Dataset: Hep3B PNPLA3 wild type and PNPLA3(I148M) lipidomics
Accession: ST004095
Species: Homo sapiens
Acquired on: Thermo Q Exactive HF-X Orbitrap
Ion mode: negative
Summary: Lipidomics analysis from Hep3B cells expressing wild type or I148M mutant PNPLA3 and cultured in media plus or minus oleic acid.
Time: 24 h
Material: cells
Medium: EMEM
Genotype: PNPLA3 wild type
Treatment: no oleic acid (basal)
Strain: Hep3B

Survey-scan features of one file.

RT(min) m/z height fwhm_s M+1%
21.65 274.977 2.9e5 24 -
21.65 536.884 2.3e5 25 -
21.65 611.562 2.0e5 24 -
21.65 528.470 1.8e5 26 -
21.65 249.029 1.4e5 5 -
21.65 248.941 7.8e4 9 -
21.65 386.940 6.4e4 28 -
21.65 597.546 6.1e4 23 -
21.65 367.961 5.9e4 13 -
21.65 352.988 5.7e4 10 -
21.65 668.627 5.4e4 28 -
21.65 392.956 4.8e4 19 -
21.67 504.936 3.6e5 23 -
21.67 499.436 3.1e5 30 37
21.67 584.533 1.1e5 24 -
21.67 410.952 7.1e4 23 -
21.67 471.404 6.4e4 12 -
21.67 273.980 6.2e4 25 -
21.67 248.993 4.8e4 25 -
21.67 1555.229 4.5e4 12 -
21.67 696.658 4.4e4 25 -
21.67 640.912 4.1e4 16 -
21.70 470.972 1.4e5 52 -
21.70 376.904 5.4e4 8 -
21.72 402.985 1.9e5 36 -
21.72 306.919 1.9e5 35 -
21.73 907.798 1.8e5 4 53
21.73 1554.227 5.5e4 8 -
21.76 317.951 7.0e4 25 -
21.76 404.929 6.7e4 13 -
21.79 973.844 4.7e4 5 71
21.80 677.682 1.5e5 14 49
21.80 663.666 9.6e4 72 -
21.80 538.529 8.7e4 17 -
21.80 761.775 7.7e4 17 43
21.80 371.901 6.1e4 15 -
21.80 747.760 6.1e4 15 69
21.80 622.622 5.4e4 23 -
21.80 739.718 5.0e4 12 37
21.80 817.838 4.6e4 8 -
21.80 636.638 4.1e4 21 -
21.80 560.443 4.0e4 31 -
21.80 615.503 4.0e4 16 58
21.82 311.169 2.1e5 251 24
21.82 705.713 1.3e5 15 -
21.82 498.153 7.9e4 11 -
21.82 218.878 6.8e4 21 -
21.82 348.954 6.3e4 4 -
21.82 240.929 5.0e4 29 -
21.82 324.969 4.4e4 11 -
21.82 608.607 4.1e4 15 -
21.83 485.000 1.9e5 22 23
21.83 241.996 1.4e5 10 24
21.83 374.907 1.4e5 21 -
21.83 224.880 8.9e4 33 -
21.83 720.733 4.9e4 15 -
21.85 495.478 2.5e5 16 -
21.85 524.513 8.0e4 17 -
21.85 242.994 6.8e4 10 -
21.85 789.807 5.0e4 23 73
21.85 767.750 4.5e4 13 54
21.86 565.557 1.7e5 16 41
21.86 551.541 1.6e5 20 -
21.86 691.697 1.1e5 18 58
21.86 706.716 6.6e4 15 -
21.86 775.791 6.3e4 24 46
21.86 531.409 6.1e4 31 40
21.86 412.388 4.3e4 12 -
21.86 803.823 4.2e4 27 -
21.88 509.494 2.6e5 198 38
21.88 334.997 2.0e5 31 -
21.88 238.932 1.7e5 40 -
21.88 593.588 1.4e5 13 -
21.88 226.966 8.4e4 7 -
21.88 435.894 6.9e4 37 -
21.88 567.537 4.4e4 18 -
21.89 332.922 1.5e5 17 -
21.89 733.745 9.6e4 14 64
21.89 719.729 8.6e4 16 -
21.89 773.642 5.5e4 19 65
21.91 339.200 9.1e4 252 -
21.91 1013.875 8.9e4 4 65
21.92 333.938 7.0e4 23 -
21.94 538.960 1.2e5 45 -
21.94 250.108 7.2e4 15 -
21.94 247.820 7.1e4 13 -
21.94 280.898 6.9e4 17 -
21.94 460.943 5.2e4 19 -
21.95 248.975 1.3e5 12 -
21.95 248.891 1.2e5 17 -
21.95 248.980 5.5e4 6 -
21.95 444.891 4.4e4 8 -
21.97 248.887 1.1e5 17 -
21.97 248.928 4.9e4 12 -
21.98 214.361 7.3e4 16 -
22.00 286.027 1.3e5 15 -
22.00 204.970 9.6e4 17 -
22.00 296.893 9.0e4 13 -
22.00 430.069 7.8e4 14 -
22.00 273.981 6.1e4 44 -
22.00 352.988 4.9e4 10 -
22.01 504.937 3.5e5 15 -
22.01 274.977 2.7e5 40 -
22.01 442.894 1.2e5 21 -
22.01 407.169 5.2e4 23 -
22.01 367.961 4.8e4 7 -
22.03 348.954 7.6e4 47 -
22.03 546.927 5.7e4 9 -
22.03 569.495 4.5e4 10 -
22.03 248.993 4.2e4 16 -
22.04 297.153 8.1e4 255 -
22.04 364.880 5.8e4 41 -
22.06 410.952 7.7e4 26 -
22.06 640.912 5.4e4 16 -
22.06 1623.291 4.2e4 4 -
22.07 572.925 6.2e4 39 -
22.09 249.028 6.2e4 9 -
22.12 248.980 4.7e4 7 -
22.16 769.570 6.0e4 12 -
22.16 214.363 5.5e4 12 -
22.18 814.601 2.8e5 14 30
22.19 797.603 3.6e5 11 50
22.19 859.588 2.0e5 14 73
22.19 793.629 1.6e5 15 55
22.19 843.592 9.7e4 8 -
22.19 839.619 6.8e4 18 66
22.19 811.582 4.7e4 10 -
22.21 482.336 4.2e4 27 -
22.21 677.543 4.0e4 24 -
22.25 241.996 1.1e5 8 -
22.25 248.941 4.8e4 11 -
22.25 714.845 4.1e4 75 -
22.27 249.030 1.1e5 13 -
22.27 280.898 7.9e4 19 -
22.27 248.975 7.8e4 18 -
22.27 674.935 6.1e4 58 -
22.27 295.951 6.1e4 18 -
22.28 326.188 4.4e4 48 -
22.30 214.363 6.5e4 4 -
22.30 566.901 4.3e4 9 -
22.30 248.980 4.3e4 6 -
22.31 249.037 4.9e4 9 -
22.37 248.980 6.2e4 4 -
22.37 469.913 5.3e4 18 -
22.39 536.884 1.7e5 20 -
22.39 296.893 1.2e5 7 -
22.39 510.881 8.5e4 26 -
22.39 226.965 4.4e4 9 -
22.40 436.950 9.5e4 86 -
22.40 468.897 9.5e4 15 -
22.40 606.947 7.5e4 48 -
22.40 646.857 6.0e4 27 -
22.40 312.888 4.1e4 18 -
22.42 578.869 6.6e4 50 -
22.42 401.926 6.2e4 10 -
22.42 248.936 4.4e4 11 -
22.42 742.923 4.3e4 46 -
22.43 250.109 6.8e4 12 -
22.52 244.901 2.2e5 206 -
22.52 226.963 4.0e4 7 -
22.66 214.360 6.3e4 33 -
22.78 553.502 4.8e4 159 -
22.80 248.885 6.4e4 44 -
22.80 740.848 4.5e4 43 -
22.81 249.030 5.8e4 17 -
22.92 329.233 4.5e4 82 -
22.92 596.918 4.2e4 16 -
23.05 248.972 2.2e5 37 -
23.05 621.475 5.0e4 54 -
23.05 248.885 4.0e4 13 -
23.07 845.598 5.2e4 20 -
23.08 214.362 6.7e4 18 -
23.08 723.686 6.7e4 137 -
23.08 778.638 5.1e4 35 -
23.10 528.470 2.2e5 187 -
23.10 751.717 4.6e4 47 -
23.10 570.518 4.6e4 34 -
23.18 812.586 4.3e4 26 -
23.18 711.654 4.2e4 58 -
23.21 297.059 4.5e4 14 -
23.21 716.617 4.3e4 32 -
23.23 795.635 4.6e4 38 -
23.24 770.575 6.2e4 30 -
23.26 681.615 4.9e4 84 -
23.26 625.578 4.7e4 25 -
23.26 781.608 4.0e4 33 -
23.27 714.624 1.1e5 125 -
23.30 726.645 2.9e5 193 -
23.32 481.463 3.2e5 223 -
23.32 757.647 8.4e4 151 -
23.33 581.528 1.8e5 186 42
23.33 369.338 5.4e4 65 -
23.35 453.431 3.4e5 183 29
23.35 439.416 2.6e5 222 35
23.35 609.558 1.8e5 155 44
23.35 325.184 1.7e5 253 -
23.35 496.482 9.2e4 52 -
23.35 383.353 6.2e4 142 -
23.35 203.929 5.5e4 11 -
23.35 277.145 4.8e4 126 -
